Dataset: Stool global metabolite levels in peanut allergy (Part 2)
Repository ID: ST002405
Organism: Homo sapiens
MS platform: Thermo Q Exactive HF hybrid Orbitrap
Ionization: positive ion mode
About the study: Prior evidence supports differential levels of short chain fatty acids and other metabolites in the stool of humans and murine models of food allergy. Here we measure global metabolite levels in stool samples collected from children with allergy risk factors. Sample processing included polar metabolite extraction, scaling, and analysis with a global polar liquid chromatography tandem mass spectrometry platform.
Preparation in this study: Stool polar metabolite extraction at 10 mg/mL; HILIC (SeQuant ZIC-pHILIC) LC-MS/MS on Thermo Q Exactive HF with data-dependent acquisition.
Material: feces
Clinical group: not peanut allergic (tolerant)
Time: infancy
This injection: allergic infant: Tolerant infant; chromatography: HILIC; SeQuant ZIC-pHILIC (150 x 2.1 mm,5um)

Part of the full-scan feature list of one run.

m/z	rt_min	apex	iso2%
522.2016	13.48	1.9e5	-
205.0822	13.48	1.1e5	-
144.1326	13.48	9.7e4	-
279.1556	13.50	5.5e5	-
203.0530	13.50	3.7e5	-
146.9807	13.50	3.0e5	-
128.9539	13.50	2.7e5	-
89.1080	13.52	5.8e5	-
144.0710	13.52	1.0e5	-
204.0511	13.52	9.9e4	-
104.1075	13.55	4.0e5	-
86.0971	13.55	2.7e5	-
234.1457	13.55	1.0e5	-
101.0602	13.63	3.5e5	-
214.0911	13.63	1.9e5	-
146.1179	13.63	1.0e5	-
86.0607	13.65	3.9e5	-
87.0447	13.65	3.7e5	-
148.0608	13.65	2.7e5	-
105.0744	13.65	1.4e5	-
119.0900	13.65	1.4e5	-
301.1487	13.65	1.3e5	-
176.1035	13.65	1.1e5	-
128.0710	13.65	1.1e5	-
248.1873	13.65	1.0e5	-
391.1691	13.67	2.8e5	-
142.0979	13.67	1.4e5	-
246.1110	13.73	1.9e5	-
301.1519	13.73	1.0e5	-
295.1490	13.75	4.8e5	-
248.1861	13.75	1.6e5	-
180.0870	13.75	9.7e4	-
202.1315	13.77	2.1e5	-
203.2233	13.77	1.2e5	-
319.1596	13.77	9.7e4	-
290.1717	13.80	2.8e5	-
72.0815	13.80	2.4e5	-
105.0429	13.80	1.2e5	-
105.0704	13.82	2.1e5	-
246.2502	13.82	2.0e5	-
